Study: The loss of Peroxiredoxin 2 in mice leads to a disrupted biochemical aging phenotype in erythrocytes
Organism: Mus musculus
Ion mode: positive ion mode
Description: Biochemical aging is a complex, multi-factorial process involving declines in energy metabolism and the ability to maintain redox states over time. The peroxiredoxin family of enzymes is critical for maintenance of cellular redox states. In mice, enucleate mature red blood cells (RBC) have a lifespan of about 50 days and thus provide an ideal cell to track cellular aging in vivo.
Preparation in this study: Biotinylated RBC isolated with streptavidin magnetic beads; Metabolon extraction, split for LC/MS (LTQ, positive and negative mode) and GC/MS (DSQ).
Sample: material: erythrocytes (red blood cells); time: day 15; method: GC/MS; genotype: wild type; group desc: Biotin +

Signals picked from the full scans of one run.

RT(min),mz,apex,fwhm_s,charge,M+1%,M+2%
3.60,144.4,8.5e4,2,-,-,-
3.60,117.1,7.0e4,1,-,-,-
3.60,169.8,7.7e4,2,-,-,-
3.60,133.3,7.4e4,1,-,-,-
3.60,149.1,1.1e5,2,1,13,-
3.62,120.1,1.8e5,9,-,-,-
3.62,283.2,6.4e4,2,-,-,-
3.63,91.1,6.9e4,2,-,-,-
3.63,209.0,6.9e4,2,-,-,-
3.63,105.1,2.6e5,2,1,12,-
3.63,119.5,9.4e4,2,-,-,-
3.63,144.2,8.7e4,4,-,-,-
3.64,128.9,1.1e5,2,-,-,-
3.64,66.2,9.9e4,2,-,-,-
3.64,145.1,1.4e5,4,-,-,-
3.64,67.2,6.2e4,4,-,-,-
3.65,99.7,8.6e4,1,-,-,-
3.65,101.1,8.1e4,4,-,-,-
3.65,105.0,1.9e5,1,1,10,-
3.66,85.7,2.5e5,1,-,-,-
3.66,56.1,2.4e5,2,-,-,-
3.66,70.0,2.0e5,2,-,-,-
3.66,57.1,1.5e5,3,-,-,-
3.66,190.8,1.1e5,3,-,-,-
3.67,173.4,1.1e5,2,1,21,-
3.67,115.4,7.7e4,2,-,-,-
3.67,100.1,2.6e5,1,-,-,-
3.67,157.7,2.6e5,2,-,-,-
3.67,70.9,1.3e5,3,-,-,-
3.67,102.1,1.2e5,2,-,-,-
3.67,114.0,7.0e4,1,-,-,-
3.67,157.3,1.7e5,1,-,-,-
3.67,173.1,1.4e5,1,1,17,-
3.67,128.2,8.9e4,2,-,-,-
3.67,170.1,8.9e4,2,-,-,-
3.67,60.1,7.7e4,1,-,-,-
3.67,61.0,6.8e4,2,-,-,-
3.68,206.3,1.0e5,2,-,-,-
3.69,120.3,1.1e5,2,-,-,-
3.69,267.2,7.9e4,1,-,-,-
3.70,265.1,2.3e5,1,-,-,-
3.70,193.1,1.7e5,3,-,-,-
3.70,105.2,1.5e5,1,-,-,-
3.70,280.2,1.3e5,1,-,-,-
3.70,266.0,1.2e5,1,-,-,-
3.70,252.1,1.0e5,1,1,26,-
3.70,187.4,8.2e4,1,-,-,-
3.70,56.1,2.7e5,1,-,-,-
3.70,208.2,1.7e5,3,-,-,-
3.70,279.6,1.3e5,2,-,-,-
3.70,249.1,1.2e5,2,-,-,-
3.70,119.0,8.0e4,3,-,-,-
3.70,83.3,7.8e4,2,-,-,-
3.70,251.0,7.1e4,2,-,-,-
3.71,84.0,1.0e5,4,-,-,-
3.71,177.1,8.9e4,2,-,-,-
3.71,225.3,8.0e4,1,-,-,-
3.72,262.1,2.3e5,1,-,-,-
3.72,174.2,1.8e5,1,-,-,-
3.72,131.1,1.6e5,1,-,-,-
3.72,146.2,1.5e5,5,-,-,-
3.72,119.6,1.3e5,3,-,-,-
3.72,115.1,9.7e4,1,-,-,-
3.72,130.5,8.7e4,1,-,-,-
3.72,143.1,8.5e4,1,-,-,-
3.72,83.0,7.7e4,2,-,-,-
3.72,218.0,7.1e4,1,-,-,-
3.72,95.1,6.3e4,2,-,-,-
3.72,190.2,1.5e5,2,-,-,-
3.72,117.1,1.0e5,2,-,-,-
3.72,209.1,1.0e5,3,1,22,20
3.72,96.0,8.4e4,5,-,-,-
3.72,121.1,5.9e4,1,-,-,-
3.74,93.0,8.3e4,1,-,-,-
3.75,100.0,1.8e5,2,-,-,-
3.76,169.8,8.8e4,1,-,-,-
3.76,190.8,8.7e4,1,-,-,-
3.76,87.0,6.1e4,1,-,-,-
3.77,145.6,9.0e4,2,-,-,-
3.77,193.1,1.1e5,2,-,-,-
3.77,132.1,6.3e4,2,-,-,-
3.77,105.1,1.2e5,2,-,-,-
3.77,91.0,8.2e4,2,-,-,-
3.77,103.2,8.0e4,2,-,-,-
3.77,190.2,7.5e4,2,-,-,-
3.77,119.0,7.5e4,1,-,-,-
3.78,102.9,6.7e4,2,-,-,-
3.78,282.8,6.2e4,2,-,-,-
3.79,187.6,8.7e4,3,-,-,-
3.79,176.9,6.4e4,1,-,-,-
3.82,146.3,1.4e5,4,-,-,-
3.82,120.2,1.1e5,2,-,-,-
3.82,141.1,9.2e4,5,-,-,-
3.82,66.2,8.8e4,1,-,-,-
3.82,131.0,7.2e4,1,-,-,-
3.82,117.1,6.2e4,3,-,-,-
3.82,84.0,8.0e4,3,-,-,-
3.83,116.1,1.3e5,1,-,-,-
3.83,189.2,1.0e5,1,-,-,-
3.83,119.1,6.4e4,3,-,-,-
3.83,158.3,7.5e4,1,-,-,-
3.84,125.8,1.4e5,2,-,-,-
3.84,206.4,7.8e4,2,-,-,-
3.84,266.9,7.8e4,2,-,-,-
3.84,189.1,6.8e4,2,-,-,-
3.85,58.3,9.9e4,1,-,-,-
3.85,146.5,1.4e5,4,-,-,-
3.85,99.6,8.8e4,2,-,-,-
3.86,142.1,1.0e5,1,-,-,-
3.88,99.1,1.0e5,2,-,-,-
3.88,249.1,8.6e4,1,-,-,-
3.88,206.2,8.4e4,5,-,-,-
3.88,55.1,2.8e5,1,-,-,-
3.88,97.1,1.7e5,2,-,-,-
3.88,96.2,1.6e5,2,-,-,-
3.88,182.0,1.4e5,2,-,-,-
3.88,101.1,1.1e5,1,-,-,-
3.88,149.1,9.9e4,2,-,-,-
3.88,50.4,9.4e4,2,-,-,-
3.88,52.1,6.7e4,2,-,-,-
3.88,94.1,6.0e4,1,-,-,-
3.89,54.1,2.6e5,2,-,-,-
3.89,84.2,2.1e5,2,-,-,-
3.89,106.1,1.4e5,2,-,-,-
3.89,96.0,1.4e5,3,-,-,-
3.89,153.8,1.2e5,2,-,-,-
3.89,148.1,1.2e5,2,-,-,-
3.89,67.8,1.1e5,1,-,-,-
3.89,167.4,9.2e4,1,-,-,-
3.89,124.5,8.9e4,2,-,-,-
3.89,66.0,8.9e4,3,-,-,-
3.89,113.2,2.2e5,2,-,-,-
3.89,51.1,1.4e5,2,-,-,-
3.89,197.1,9.2e4,2,-,-,-
3.89,95.2,8.3e4,1,-,-,-
3.89,168.2,8.0e4,2,-,-,-
3.89,97.9,6.5e4,2,-,-,-
3.90,125.2,1.4e5,2,-,-,-
3.90,120.3,2.8e5,2,-,-,-
3.90,117.1,6.2e4,3,-,-,-
3.91,105.1,2.7e5,1,-,-,-
3.91,120.0,2.3e5,2,-,-,-
3.91,282.1,1.2e5,3,-,-,-
3.91,119.1,1.1e5,1,-,-,-
3.91,283.2,1.0e5,1,1,28,-
3.91,104.5,9.3e4,1,-,-,-
3.91,103.0,7.3e4,2,-,-,-
3.92,190.9,1.0e5,3,-,-,-
3.92,145.1,6.7e4,2,-,-,-
3.92,146.1,7.7e4,4,-,-,-
3.94,126.0,8.3e4,3,-,-,-
3.95,188.3,1.9e5,4,-,-,-
3.96,128.1,8.6e4,1,-,-,-
3.96,55.2,8.4e4,2,-,-,-
3.96,85.2,8.3e4,2,-,-,-
3.96,54.1,6.5e4,2,-,-,-
3.96,50.4,8.7e4,1,-,-,-
3.96,143.3,7.5e4,1,-,-,-
3.97,148.2,1.5e5,5,-,-,-
3.97,67.1,6.4e4,2,-,-,-
3.97,146.4,1.3e5,2,-,-,-
3.97,283.2,8.0e4,1,-,-,-
3.98,85.6,6.8e4,4,-,-,-
3.99,170.2,7.1e4,2,-,-,-
3.99,117.2,6.9e4,1,-,-,-
3.99,193.1,1.1e5,4,-,-,-
4.00,208.1,1.7e5,2,-,-,-
4.00,209.1,1.2e5,2,-,-,-
4.00,251.2,9.3e4,2,-,-,-
4.00,188.6,9.0e4,2,-,-,-
4.00,132.9,7.4e4,2,-,-,-
4.01,206.3,1.3e5,3,-,-,-
4.03,67.2,7.9e4,1,-,-,-
4.03,98.1,2.6e5,1,-,-,-
4.03,85.1,1.9e5,1,-,-,-
4.03,84.1,1.4e5,2,-,-,-
4.03,141.2,1.3e5,1,-,-,-
4.03,123.7,1.1e5,1,-,-,-
4.03,96.1,1.0e5,2,-,-,-
4.03,66.3,7.5e4,2,-,-,-
4.03,146.0,6.8e4,3,-,-,-
4.03,156.0,6.6e4,1,-,-,-
4.04,124.2,1.6e5,1,-,-,-
4.04,55.1,1.6e5,2,-,-,-
4.04,57.2,1.5e5,2,-,-,-
4.04,54.0,1.1e5,1,-,-,-
4.04,68.1,1.1e5,2,-,-,-
4.04,187.6,1.1e5,1,-,-,-
4.04,113.3,9.1e4,1,-,-,-
4.04,53.1,6.9e4,1,-,-,-
4.04,83.2,6.3e4,1,-,-,-
4.05,170.1,8.8e4,2,-,-,-
4.05,169.9,7.0e4,3,-,-,-
4.06,248.2,1.7e5,1,1,25,-
4.07,209.1,8.3e4,3,-,-,-
4.07,51.2,6.1e4,5,-,-,-
4.08,191.1,1.6e5,3,-,-,-
4.08,114.2,8.3e4,1,-,-,-
4.08,173.0,2.6e5,1,-,-,-
4.08,260.7,2.1e5,2,-,-,-
4.08,316.1,2.1e5,2,-,-,-
4.08,144.4,2.0e5,1,-,-,-
4.08,87.1,1.7e5,1,-,-,-
4.08,116.0,1.6e5,2,-,-,-
4.08,193.1,1.5e5,2,-,-,-
4.08,130.1,1.4e5,2,-,-,-
4.08,134.1,1.3e5,1,-,-,-
4.08,157.1,1.2e5,1,-,-,-
4.08,250.2,1.1e5,1,-,-,-
4.08,195.4,1.1e5,1,-,-,-
4.08,123.0,1.0e5,1,-,-,-
4.08,190.1,9.9e4,2,-,-,-
4.08,172.2,9.5e4,2,-,-,-
4.08,83.9,9.3e4,1,-,-,-
4.08,143.0,8.9e4,2,-,-,-
4.08,66.1,8.4e4,3,-,-,-
4.08,196.2,7.8e4,2,-,-,-
4.08,85.2,7.7e4,2,-,-,-
4.08,219.3,6.6e4,1,-,-,-
4.08,95.9,6.4e4,1,-,-,-
4.09,265.2,2.8e5,2,-,-,-
4.09,178.1,2.8e5,1,-,-,-
4.09,261.2,2.8e5,1,-,-,-
4.09,58.1,2.7e5,2,-,-,-
4.09,70.1,2.2e5,2,-,-,-
4.09,70.9,2.2e5,2,-,-,-
4.09,120.0,2.1e5,2,-,-,-
4.09,86.1,2.1e5,2,-,-,-
4.09,205.1,2.1e5,1,-,-,-
4.09,168.4,2.0e5,2,-,-,-
4.09,223.1,1.8e5,1,-,-,-
4.09,121.0,1.7e5,1,-,-,-
4.09,103.1,1.6e5,2,-,-,-
4.09,105.0,1.6e5,1,-,-,-
4.09,119.0,1.5e5,1,-,-,-
4.09,129.2,1.4e5,1,-,-,-
4.09,116.4,1.3e5,2,-,-,-
4.09,99.1,1.2e5,1,-,-,-
4.09,122.0,1.2e5,1,-,-,-
4.09,136.1,1.2e5,1,-,-,-
4.09,177.1,1.2e5,1,-,-,-
4.09,57.0,1.2e5,2,-,-,-
4.09,118.1,1.1e5,1,-,-,-
4.09,89.1,9.3e4,1,-,-,-
4.09,63.0,9.0e4,2,-,-,-
4.09,113.2,8.5e4,1,-,-,-
4.09,219.8,8.0e4,1,-,-,-
4.09,209.3,7.4e4,1,-,-,-
4.09,104.1,7.0e4,2,-,-,-
4.09,127.2,6.1e4,1,-,-,-
4.09,132.2,2.6e5,2,-,-,-
4.09,144.1,1.7e5,2,-,-,-
4.09,260.2,1.4e5,1,-,-,-
4.11,146.7,1.6e5,2,-,-,-
4.12,68.3,8.2e4,4,-,-,-
4.12,96.2,7.6e4,2,-,-,-
4.13,205.1,6.0e4,1,-,-,-
4.14,190.2,6.7e4,2,-,-,-
4.16,206.2,2.5e5,1,-,-,-
4.16,295.0,1.9e5,1,-,-,-
4.16,145.8,6.2e4,2,-,-,-
4.16,191.1,1.8e5,1,-,-,-
4.16,204.6,7.3e4,1,-,-,-
4.17,192.9,6.8e4,3,-,-,-
4.18,146.3,1.2e5,2,-,-,-
4.19,205.6,7.4e4,2,-,-,-
4.19,149.3,6.3e4,3,-,-,-
4.19,66.1,9.2e4,3,-,-,-
4.19,225.0,1.5e5,2,-,-,-
4.20,318.3,1.2e5,2,-,-,-
4.20,319.2,9.0e4,1,-,-,-
4.20,317.8,8.4e4,2,-,-,-
4.21,282.1,5.9e4,4,-,-,-
4.21,221.2,7.8e4,2,-,-,-
4.21,116.1,1.7e5,2,-,-,-
4.21,130.6,1.5e5,1,-,-,-
4.21,117.1,7.5e4,3,-,-,-
4.22,58.2,1.7e5,1,-,-,-
4.22,173.1,1.5e5,1,-,-,-
4.22,59.1,1.3e5,2,-,-,-
4.22,100.0,1.3e5,1,-,-,-
4.22,174.2,8.3e4,2,-,-,-
4.22,114.3,6.7e4,2,-,-,-
4.22,130.0,9.5e4,2,-,-,-
4.22,57.1,8.2e4,2,-,-,-
4.22,85.0,8.0e4,2,-,-,-
4.22,84.1,7.9e4,3,-,-,-
4.23,71.1,7.3e4,5,-,-,-
4.23,67.2,6.4e4,2,-,-,-
4.24,280.9,1.0e5,2,-,-,-
4.24,187.3,9.6e4,1,-,-,-
4.24,172.3,9.3e4,1,-,-,-
4.24,96.2,6.5e4,6,-,-,-
4.25,78.0,6.8e4,3,-,-,-
4.26,265.2,6.4e4,1,-,-,-
4.30,193.2,1.3e5,1,-,-,-
4.30,205.5,8.1e4,1,-,-,-
4.30,57.1,1.2e5,1,-,-,-
4.31,84.1,7.2e4,2,-,-,-
4.31,120.4,8.2e4,2,-,-,-
4.31,205.2,8.8e4,2,-,-,-
4.32,295.2,2.3e5,1,1,28,16
4.32,191.1,1.3e5,2,-,-,-
4.32,193.2,1.1e5,2,-,-,-
4.32,205.8,9.6e4,2,-,-,-
4.33,206.5,1.9e5,2,-,-,-
4.34,100.1,1.7e5,1,-,-,-
4.34,70.0,1.5e5,1,-,-,-
4.34,56.1,1.1e5,3,-,-,-
4.35,151.1,8.5e4,2,-,-,-
4.35,84.1,7.0e4,2,-,-,-
4.36,144.1,2.3e5,2,-,-,-
4.36,143.0,2.0e5,1,-,-,-
4.36,203.2,1.8e5,1,-,-,-
4.36,120.0,1.6e5,2,1,16,-
4.36,174.7,8.3e4,1,-,-,-
4.36,50.9,6.8e4,1,-,-,-
4.36,94.8,6.4e4,1,-,-,-
4.36,217.7,6.2e4,1,-,-,-
4.36,52.1,2.2e5,1,-,-,-
4.36,70.3,2.0e5,2,-,-,-
4.36,102.1,1.8e5,1,-,-,-
4.36,60.2,1.8e5,1,-,-,-
4.36,218.4,1.8e5,1,-,-,-
4.36,103.1,1.8e5,1,-,-,-
4.36,129.2,1.5e5,1,-,-,-
4.36,114.4,1.4e5,2,-,-,-
4.36,175.2,1.3e5,1,-,-,-
4.36,132.2,1.1e5,2,-,-,-
4.36,65.0,9.1e4,1,-,-,-
4.36,105.0,9.1e4,2,-,-,-
4.36,187.2,7.9e4,2,-,-,-
4.36,113.9,7.6e4,1,-,-,-
4.36,113.1,7.4e4,1,-,-,-
4.36,96.2,6.7e4,5,-,-,-
4.37,88.8,1.7e5,2,-,-,-
4.37,52.9,1.2e5,1,-,-,-
4.37,50.4,7.1e4,1,-,-,-
4.37,54.2,6.0e4,2,-,-,-
4.39,132.6,6.5e4,1,-,-,-
4.40,187.9,9.3e4,2,-,-,-
4.41,76.7,2.3e5,2,-,-,-
4.41,190.1,7.4e4,2,-,-,-
4.42,223.1,7.4e4,1,-,-,-
4.43,222.2,1.9e5,1,-,-,-
4.43,115.1,6.5e4,1,-,-,-
4.43,281.6,6.9e4,1,-,-,-
4.44,71.6,6.6e4,2,-,-,-
4.44,170.1,7.9e4,2,-,-,-
4.45,267.0,1.3e5,1,-,-,-
4.46,70.0,2.0e5,2,-,-,-
4.46,177.3,1.5e5,1,-,-,-
4.46,101.0,1.0e5,1,-,-,-
4.46,55.1,7.7e4,2,-,-,-
4.46,99.0,6.5e4,1,-,-,-
4.47,131.1,2.6e5,2,-,-,-
4.47,69.0,2.5e5,2,-,-,-
4.47,189.2,2.0e5,1,-,-,-
4.47,190.2,2.0e5,1,-,-,-
4.47,151.1,1.6e5,1,-,-,-
4.47,144.1,1.5e5,1,-,-,-
4.47,176.0,1.5e5,1,-,-,-
4.47,287.2,1.4e5,1,1,23,-
4.47,133.1,1.4e5,2,-,-,-
4.47,86.1,1.3e5,1,-,-,-
4.47,218.2,1.3e5,1,-,-,-
4.47,180.2,1.3e5,1,-,-,-
4.47,57.1,1.1e5,1,-,-,-
4.47,282.2,8.3e4,2,-,-,-
4.47,81.0,8.2e4,1,-,-,-
4.47,117.1,7.5e4,1,-,-,-
4.47,241.3,7.2e4,2,-,-,-
4.47,178.2,7.2e4,1,-,-,-
4.47,63.1,7.1e4,2,-,-,-
4.47,143.3,6.4e4,2,-,-,-
4.47,132.0,5.9e4,1,-,-,-
4.47,107.1,1.2e5,1,-,-,-
4.47,84.0,1.1e5,1,-,-,-
4.47,87.0,9.8e4,1,-,-,-
4.47,145.1,9.3e4,2,-,-,-
4.47,152.1,9.2e4,1,1,18,5
4.47,197.1,8.5e4,1,-,-,-
4.47,286.3,8.1e4,2,-,-,-
4.47,88.1,8.1e4,1,-,-,-
4.47,96.0,7.3e4,3,-,-,-
4.47,67.1,6.2e4,3,-,-,-
4.48,318.2,2.2e5,1,-,-,-
4.48,191.2,1.8e5,2,-,-,-
4.48,51.1,6.8e4,3,-,-,-
4.48,221.0,7.8e4,2,-,-,-
4.49,209.1,1.3e5,4,-,-,-
4.49,116.1,6.3e4,3,-,-,-
4.50,191.0,8.6e4,2,-,-,-
4.50,205.8,6.0e4,3,-,-,-
4.51,205.0,6.2e4,1,-,-,-
4.51,131.1,9.0e4,2,-,-,-
4.52,130.2,6.7e4,2,-,-,-
4.52,267.1,6.3e4,2,-,-,-
4.54,146.4,8.7e4,3,-,-,-
4.55,193.2,7.1e4,2,1,21,-
